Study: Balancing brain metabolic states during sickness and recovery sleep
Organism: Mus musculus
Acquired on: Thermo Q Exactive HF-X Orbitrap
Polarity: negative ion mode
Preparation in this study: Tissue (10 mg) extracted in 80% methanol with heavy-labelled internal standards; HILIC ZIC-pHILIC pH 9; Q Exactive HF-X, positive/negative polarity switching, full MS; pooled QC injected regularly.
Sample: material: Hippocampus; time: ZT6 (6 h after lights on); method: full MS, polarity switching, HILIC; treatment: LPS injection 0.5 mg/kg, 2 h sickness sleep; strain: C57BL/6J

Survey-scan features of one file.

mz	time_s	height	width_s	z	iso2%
121.0293	1438	4.3e6	14	-	-
87.0450	1438	3.9e6	15	-	-
138.0195	1438	3.7e6	37	-	-
106.0409	1438	2.7e6	9	1	-
78.9590	1438	4.2e5	98	-	-
123.0215	1438	3.9e5	7	-	-
93.0345	1439	4.1e6	14	-	-
93.0012	1439	8.0e5	44	-	-
93.0344	1441	3.8e6	8	-	-
87.0450	1444	3.7e6	7	-	-
112.0515	1444	1.0e6	14	-	-
174.0406	1445	2.5e6	13	-	-
89.0243	1445	1.5e6	31	-	-
105.0556	1445	5.3e5	237	-	-
121.0293	1447	4.4e6	8	-	-
199.1702	1447	1.0e6	87	-	-
123.0215	1447	4.2e5	15	-	-
85.0294	1450	8.2e5	18	-	-
219.1752	1452	3.2e6	16	-	-
138.0195	1453	3.5e6	9	-	-
128.0352	1454	2.9e6	8	-	-
106.0409	1454	1.8e6	9	-	-
87.0451	1455	3.5e6	8	-	-
143.1076	1456	3.3e6	9	-	-
174.0406	1457	2.4e6	8	-	-
169.0981	1461	8.3e5	173	-	-
87.0450	1462	3.8e6	13	-	-
237.1243	1462	2.2e6	63	-	-
96.9695	1462	1.9e6	24	-	-
123.0215	1462	4.6e5	15	-	-
121.0293	1463	4.4e6	21	-	-
101.0607	1464	4.5e6	6	-	-
76.9700	1465	3.6e5	166	-	-
101.0606	1466	4.5e6	19	-	-
115.0399	1468	9.4e5	29	-	-
219.1752	1469	3.2e6	7	-	-
73.0294	1469	2.7e6	7	-	-
237.1242	1469	2.0e6	7	-	-
171.1388	1469	1.6e6	6	-	-
123.0215	1471	4.3e5	15	-	-
106.0409	1472	2.6e6	7	-	-
121.0294	1476	4.1e6	9	-	-
93.0344	1476	4.0e6	23	-	-
73.0294	1480	2.5e6	19	-	-
166.9935	1480	1.1e6	27	-	-
152.0351	1481	4.9e5	79	-	-
89.0243	1483	1.6e6	19	-	-
76.9700	1484	3.3e5	7	-	-
166.9935	1485	1.1e6	5	-	-
93.0012	1485	7.6e5	18	-	-
107.0362	1485	5.8e5	7	-	-
87.0450	1486	3.6e6	17	-	-
174.0406	1486	2.5e6	18	-	-
121.0294	1487	4.4e6	8	-	-
143.1075	1487	3.4e6	32	-	-
219.1752	1487	3.2e6	18	-	-
171.1389	1487	1.6e6	22	-	-
93.0345	1488	4.1e6	3	-	-
255.2328	1488	3.1e6	41	-	-
128.0352	1488	2.8e6	18	-	-
112.0515	1488	1.1e6	27	-	-
95.9800	1488	4.4e5	45	-	-
237.1243	1489	2.1e6	18	-	-
76.9700	1489	3.5e5	42	-	-
87.0451	1491	3.6e6	7	-	-
121.0293	1492	4.1e6	10	-	-
157.1232	1493	4.4e6	53	-	-
93.0344	1493	4.0e6	6	-	-
87.0450	1494	3.6e6	6	-	-
123.0215	1494	4.5e5	16	-	-
174.0405	1495	2.3e6	6	-	-
93.0344	1496	3.9e6	3	-	-
143.1075	1497	3.4e6	21	-	-
93.0344	1499	4.0e6	16	-	-
89.0243	1499	1.4e6	8	-	-
219.1752	1500	3.3e6	23	-	-
128.0351	1500	2.7e6	6	-	-
96.9695	1500	1.8e6	21	-	-
85.0294	1500	8.6e5	52	-	-
101.0606	1501	4.5e6	29	-	-
87.0450	1501	3.7e6	18	-	-
174.0405	1501	2.3e6	11	-	-
112.9855	1501	9.1e5	176	-	-
91.0300	1502	5.1e5	5	-	-
132.0565	1502	4.6e5	5	-	-
145.0517	1502	3.3e5	8	-	-
120.0565	1502	3.0e5	5	-	-
112.0515	1505	8.4e5	10	-	-
128.0351	1507	2.6e6	6	-	-
115.0399	1507	8.8e5	26	-	-
123.0215	1507	4.6e5	37	-	-
93.0012	1508	7.1e5	25	-	-
89.0243	1509	1.6e6	10	-	-
170.9967	1509	5.6e5	132	-	-
95.9800	1509	4.5e5	40	-	-
107.0362	1511	8.2e5	5	-	-
121.0518	1511	3.4e5	5	-	-
112.0515	1512	8.1e5	6	-	-
121.0293	1513	4.4e6	17	-	-
101.0606	1515	4.4e6	19	-	-
